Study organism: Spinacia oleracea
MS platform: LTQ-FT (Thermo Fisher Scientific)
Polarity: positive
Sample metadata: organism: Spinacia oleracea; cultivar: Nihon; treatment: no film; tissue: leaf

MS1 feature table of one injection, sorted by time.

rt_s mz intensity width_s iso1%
1227 538.287 1.5e4 7 -
1227 549.749 1.2e4 13 -
1227 714.874 1.1e4 16 -
1227 795.525 1.1e4 15 -
1227 715.873 1.0e4 13 -
1227 595.729 9.5e3 13 -
1227 359.736 8.2e3 30 -
1227 269.800 8.0e3 9 -
1228 649.886 2.1e4 15 -
1228 1139.657 1.0e4 34 72
1228 983.367 9.3e3 15 -
1230 379.039 2.6e4 113 -
1230 371.207 2.5e4 7 -
1230 874.374 2.1e4 7 -
1230 389.218 1.9e4 7 -
1230 595.311 1.8e4 20 82
1230 874.624 1.6e4 7 -
1230 649.976 1.2e4 15 -
1230 649.157 9.7e3 13 -
1232 1141.328 2.5e4 7 28
1232 494.160 1.6e4 8 -
1234 863.622 2.0e4 6 -
1234 964.028 1.8e4 8 -
1234 443.299 1.7e4 8 -
1234 502.579 1.2e4 42 -
1234 963.362 1.2e4 8 -
1238 552.856 2.1e4 30 -
1238 1111.316 7.8e3 19 -
1240 610.273 2.9e4 10 -
1240 589.194 2.0e4 8 -
1240 820.255 1.9e4 8 -
1240 825.209 9.9e3 8 -
1242 394.902 2.4e4 22 -
1242 502.603 2.2e4 11 -
1242 1382.091 2.1e4 15 -
1242 425.277 2.1e4 13 -
1242 1211.532 1.5e4 8 87
1242 368.575 1.5e4 28 -
1242 309.998 1.1e4 19 -
1242 1097.693 7.5e3 19 -
1244 425.282 1.3e4 15 -
1245 394.888 1.4e4 33 -
1247 1330.360 2.8e4 9 -
1247 552.849 2.7e4 11 -
1247 789.774 2.6e4 23 -
1247 1105.668 2.1e4 29 -
1247 921.401 2.0e4 44 -
1247 1265.446 1.9e4 11 77
1247 394.896 1.8e4 21 -
1247 502.591 1.8e4 19 -
1247 425.271 1.8e4 21 -
1247 460.711 1.6e4 11 -
1247 1138.500 1.3e4 13 111
1249 537.209 1.2e4 7 -
1249 695.125 8.9e3 7 -
1249 1108.024 8.6e3 15 -
1249 614.252 7.7e3 23 -
1251 608.208 2.6e4 7 -
1251 1249.409 2.4e4 13 46
1251 460.698 1.2e4 32 -
1251 679.151 1.1e4 9 -
1251 425.259 8.4e3 7 -
1251 983.368 7.7e3 9 -
1253 691.027 2.0e4 10 -
1253 552.824 1.7e4 11 -
1253 552.833 1.4e4 21 -
1253 541.282 1.2e4 39 -
1253 1047.732 1.1e4 20 -
1255 924.469 9.9e3 12 -
1255 1105.403 9.4e3 12 -
1256 1047.606 2.5e4 12 -
1256 1208.466 2.1e4 10 -
1256 1121.927 1.8e4 12 -
1256 1122.362 1.4e4 14 -
1256 981.940 1.3e4 14 -
1256 981.868 1.0e4 12 64
1256 381.036 1.0e4 45 -
1256 1309.337 9.8e3 10 -
1256 378.030 8.4e3 45 -
1259 982.063 2.8e4 8 -
1259 1047.271 2.8e4 10 -
1259 1122.076 2.4e4 8 -
1259 982.253 1.9e4 14 -
1259 873.056 1.8e4 12 -
1259 1122.006 1.5e4 10 89
1259 924.355 1.5e4 10 -
1259 1047.202 1.4e4 10 215
1259 924.174 1.4e4 8 -
1259 981.809 1.2e4 10 83
1259 469.354 1.2e4 18 -
1259 308.001 1.1e4 23 -
1259 1208.691 1.1e4 8 -
1259 1208.534 1.0e4 10 -
1259 1078.610 8.1e3 12 -
1259 1122.646 7.4e3 14 -
1261 425.093 2.4e4 14 -
1261 350.117 2.3e4 25 19
1261 924.296 2.3e4 16 -
1261 982.125 2.2e4 16 -
1261 979.275 1.9e4 8 -
1261 924.236 1.8e4 12 -
1261 924.412 1.3e4 12 -
1261 924.650 9.2e3 20 -
1261 1048.735 8.6e3 12 -
1263 811.919 2.4e4 23 -
1263 1047.671 2.3e4 14 -
1263 833.237 2.2e4 12 45
1263 552.840 1.7e4 29 -
1263 1047.134 1.7e4 14 -
1263 394.888 1.5e4 14 -
1263 502.582 1.3e4 23 -
1263 460.702 1.2e4 12 -
1263 610.213 9.8e3 23 -
1263 368.563 9.6e3 42 -
1263 266.233 9.4e3 38 -
1263 249.206 9.3e3 44 -
1263 777.201 7.9e3 12 -
1265 642.241 2.7e4 10 30
1265 786.284 2.0e4 8 -
1265 413.108 1.6e4 10 -
1265 1047.863 1.1e4 12 -
1265 743.206 1.0e4 12 -
1265 1124.686 1.0e4 47 47
1265 776.797 9.6e3 10 -
1267 965.260 2.2e4 8 -
1267 691.039 2.0e4 31 -
1267 423.214 2.0e4 8 -
1267 1382.050 1.4e4 17 -
1267 817.324 1.0e4 21 -
1269 743.026 1.7e4 12 -
1269 681.440 1.2e4 17 -
1271 279.171 1.8e4 6 -
1271 519.244 1.0e4 9 -
1271 817.526 9.3e3 25 -
1271 681.357 8.9e3 17 -
1271 1077.587 8.7e3 9 -
1272 884.649 2.7e4 7 134
1272 884.397 2.2e4 7 87
1272 1201.385 1.8e4 9 -
1272 681.190 9.6e3 9 -
1272 743.300 7.6e3 13 -
1274 959.447 1.2e4 14 -
1278 593.245 2.4e4 9 -
1278 614.286 1.7e4 27 -
1278 610.272 1.5e4 13 -
1278 905.337 1.3e4 13 56
1278 610.142 1.0e4 9 -
1278 381.036 9.4e3 64 -
1280 958.445 2.7e4 12 93
1280 373.113 1.9e4 8 -
1280 681.241 7.8e3 12 -
1280 378.030 7.7e3 20 -
1282 236.184 2.3e4 64 -
1282 803.206 1.3e4 8 -
1282 541.281 1.0e4 27 -
1282 249.206 7.9e3 27 -
1284 350.117 1.9e4 12 22
1284 552.854 1.6e4 20 -
1284 309.998 1.2e4 63 -
1284 921.414 1.2e4 25 -
1284 502.595 1.2e4 31 -
1284 1105.681 1.1e4 44 -
1284 425.274 1.1e4 12 -
1286 614.260 2.1e4 28 -
1286 1009.286 1.9e4 8 -
1286 921.378 1.1e4 22 -
1286 502.573 9.9e3 8 -
1286 394.880 9.8e3 20 -
1286 425.254 8.1e3 41 -
1290 684.251 1.4e4 8 -
1290 656.219 8.9e3 8 -
1292 840.257 1.5e4 10 -
1292 425.093 1.3e4 14 -
1292 631.225 1.2e4 10 -
1292 666.262 1.2e4 10 -
1294 691.041 1.7e4 12 -
1294 509.094 1.5e4 8 -
1294 552.836 1.5e4 12 -
1294 1303.324 1.4e4 12 80
1294 469.354 1.1e4 16 -
1294 833.217 1.1e4 8 -
1294 425.262 9.5e3 14 -
1294 541.614 7.6e3 36 -
1294 1139.656 7.5e3 34 -
1294 382.029 7.3e3 12 -
1296 218.103 2.9e4 8 -
1296 765.226 2.7e4 8 -
1296 655.200 1.3e4 10 -
1296 812.415 8.1e3 14 -
1298 668.278 1.3e4 8 -
1300 614.277 2.6e4 26 -
1300 803.206 1.6e4 8 -
1300 368.568 9.1e3 18 -
1302 691.059 2.7e4 30 -
1302 789.780 1.9e4 30 -
1302 460.710 1.7e4 12 -
1302 394.896 1.7e4 43 -
1302 935.289 1.3e4 8 35
1302 249.206 8.0e3 22 -
1304 1201.386 2.2e4 8 -
